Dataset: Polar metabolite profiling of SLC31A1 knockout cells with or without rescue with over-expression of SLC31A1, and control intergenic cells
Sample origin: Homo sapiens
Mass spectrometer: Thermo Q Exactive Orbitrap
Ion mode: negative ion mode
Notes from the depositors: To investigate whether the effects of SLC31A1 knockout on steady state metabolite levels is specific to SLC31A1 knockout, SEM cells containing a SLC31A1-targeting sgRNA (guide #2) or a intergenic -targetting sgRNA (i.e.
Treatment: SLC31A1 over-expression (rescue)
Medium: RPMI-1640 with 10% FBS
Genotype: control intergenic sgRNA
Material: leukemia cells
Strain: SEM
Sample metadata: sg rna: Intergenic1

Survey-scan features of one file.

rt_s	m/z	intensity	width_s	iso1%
125	489.026	4.1e5	7	-
125	356.169	4.0e5	10	-
125	250.055	3.8e5	7	-
125	362.958	3.8e5	8	-
125	806.592	3.7e5	14	-
125	214.181	3.3e5	6	-
125	116.929	3.1e5	21	-
125	321.996	3.1e5	6	-
125	461.212	3.0e5	10	-
125	279.001	2.9e5	6	-
125	559.972	2.9e5	6	-
125	472.979	2.8e5	6	-
125	320.071	2.7e5	6	-
126	448.307	2.4e6	8	30
126	431.201	1.0e6	10	18
126	307.112	7.5e5	6	-
126	465.019	5.5e5	6	-
126	602.129	2.9e5	6	-
126	499.204	2.6e5	5	-
126	393.981	2.9e6	8	14
126	182.038	1.5e6	10	-
126	190.051	1.4e6	6	-
126	225.007	1.1e6	6	-
126	263.991	1.0e6	6	-
126	214.018	8.4e5	6	-
126	366.063	8.3e5	5	27
126	135.945	8.2e5	19	-
126	151.113	7.5e5	8	-
126	101.072	7.1e5	8	-
126	517.989	5.9e5	10	27
126	592.071	5.7e5	4	-
126	154.005	5.4e5	11	-
126	188.104	5.3e5	10	-
126	185.118	5.3e5	11	-
126	349.991	5.2e5	6	-
126	184.035	4.9e5	11	-
126	195.103	4.9e5	8	-
126	168.984	4.9e5	19	-
126	449.049	4.8e5	13	13
126	692.033	4.8e5	6	-
126	198.990	4.7e5	18	-
126	91.030	4.7e5	21	-
126	745.559	4.6e5	66	-
126	147.085	4.5e5	8	-
126	537.065	4.3e5	5	-
126	514.285	4.0e5	6	-
126	82.041	3.8e5	6	-
126	233.039	3.8e5	6	-
126	535.260	3.7e5	8	-
126	195.048	3.7e5	8	-
126	114.936	3.5e5	46	-
126	153.092	3.4e5	13	-
126	123.009	3.4e5	18	-
126	547.260	3.3e5	11	-
126	636.097	3.1e5	5	-
126	130.931	2.9e5	11	-
126	124.052	2.9e5	42	-
126	263.136	2.9e5	5	-
127	413.064	2.0e6	5	25
127	438.992	1.0e6	8	17
127	322.073	6.3e5	5	-
127	399.175	4.4e5	10	-
127	581.092	4.0e5	4	-
127	515.234	3.3e5	8	-
127	332.035	2.7e5	8	-
128	197.996	3.0e6	8	-
128	171.103	2.1e6	8	-
128	237.124	2.0e6	13	18
128	347.169	1.3e6	5	6
128	260.050	1.3e6	6	-
128	228.160	1.2e6	5	-
128	199.993	1.0e6	6	-
128	217.998	9.8e5	6	-
128	199.084	8.4e5	10	-
128	231.110	7.8e5	6	-
128	295.898	7.5e5	11	-
128	304.040	7.2e5	5	-
128	268.065	6.6e5	5	-
128	184.017	6.1e5	8	-
128	283.116	6.0e5	6	-
128	254.698	5.5e5	6	32
128	289.932	5.5e5	6	-
128	547.025	5.4e5	6	-
128	173.118	4.7e5	13	-
128	303.143	3.8e5	7	-
128	271.979	3.7e5	8	-
128	285.126	3.5e5	5	-
128	187.084	3.3e5	8	-
128	477.065	3.2e5	5	-
128	435.033	3.2e5	8	-
128	159.103	3.0e5	10	-
128	381.092	2.9e5	5	-
128	239.075	2.9e5	3	-
128	318.986	2.6e5	6	-
128	521.994	2.6e5	11	-
128	575.267	2.6e5	6	-
129	315.142	2.3e6	6	13
129	526.166	1.3e6	7	34
129	419.202	8.4e5	8	7
129	561.970	8.0e5	7	27
129	611.084	7.7e5	5	40
129	492.019	6.8e5	5	19
129	529.998	6.7e5	8	25
129	617.258	5.3e5	4	39
129	355.149	4.7e5	8	-
129	352.007	4.3e5	6	-
129	321.001	3.5e5	10	-
129	241.085	3.4e5	6	-
129	471.207	3.3e5	7	-
129	689.290	3.1e5	5	-
129	681.044	2.9e5	6	37
129	605.258	2.7e5	4	-
129	489.199	2.5e6	5	19
129	501.200	2.3e6	5	20
129	571.159	1.6e6	5	23
129	387.175	1.3e6	6	11
129	559.158	1.3e6	5	30
129	573.232	1.1e6	6	24
129	487.126	1.1e6	5	20
129	646.987	1.0e6	18	-
129	536.045	9.4e5	6	20
129	246.034	8.3e5	8	-
129	337.991	8.2e5	14	17
129	466.085	8.2e5	5	25
129	443.038	8.1e5	5	23
129	123.902	6.7e5	42	-
129	157.087	6.5e5	6	-
129	241.145	5.4e5	6	-
129	503.234	4.7e5	6	-
129	271.116	4.2e5	10	-
129	127.076	4.0e5	6	-
129	149.061	3.6e5	16	-
129	417.186	3.5e5	5	-
129	548.010	3.2e5	8	-
129	301.166	3.1e5	8	-
129	399.050	3.1e5	8	-
129	459.208	3.0e5	8	-
129	150.020	3.0e5	8	-
129	531.087	2.9e5	6	-
131	334.051	5.3e5	17	-
131	561.232	4.0e5	5	-
131	643.191	3.9e5	6	38
131	525.086	2.9e5	12	-
131	121.052	8.3e5	10	-
131	163.063	7.4e5	8	-
131	118.041	5.1e5	6	-
131	232.019	3.9e5	8	-
131	153.029	3.5e5	14	-
131	421.018	2.9e5	8	-
131	105.046	2.7e5	8	-
133	132.057	1.4e6	10	-
133	171.067	8.5e5	8	-
133	187.007	7.2e5	13	-
133	148.052	7.2e5	8	-
133	131.036	6.8e5	8	-
133	487.184	4.7e5	11	-
133	154.022	4.7e5	14	-
133	133.052	4.5e5	6	-
133	647.989	4.2e5	10	-
133	147.068	4.1e5	8	-
134	383.057	2.8e5	6	-
134	185.028	8.2e5	16	-
134	157.052	6.8e5	8	-
134	577.027	6.1e5	13	-
134	159.068	5.9e5	8	-
134	130.041	5.7e5	8	-
134	120.057	4.5e5	8	-
134	153.016	3.9e5	11	-
134	136.051	3.6e5	6	-
134	173.083	2.9e5	6	-
134	225.089	2.8e5	6	-
134	199.170	2.6e5	6	-
136	362.993	9.5e5	30	-
136	182.046	9.1e5	21	-
136	178.983	4.7e5	11	-
136	183.013	2.6e5	29	-
137	135.056	1.7e6	34	11
137	548.996	9.5e5	13	20
137	105.936	2.6e5	13	-
137	96.960	2.6e5	11	-
139	377.012	9.2e5	12	-
139	398.994	2.7e5	11	-
139	207.012	4.1e5	18	-
139	445.173	3.7e5	8	7
139	153.029	3.5e5	11	-
139	125.900	2.8e5	18	-
141	156.013	4.2e5	22	-
141	383.057	4.1e5	5	-
141	123.010	4.0e5	14	-
141	232.925	3.8e5	5	-
141	219.023	2.9e5	18	-
141	225.089	2.7e5	6	-
141	118.041	2.7e5	8	-
141	298.156	2.6e5	3	-
142	125.988	3.1e6	18	9
142	197.012	1.8e6	19	13
142	201.973	1.8e6	16	-
142	166.054	1.4e6	113	-
142	93.035	6.0e5	14	-
142	141.983	5.9e5	18	-
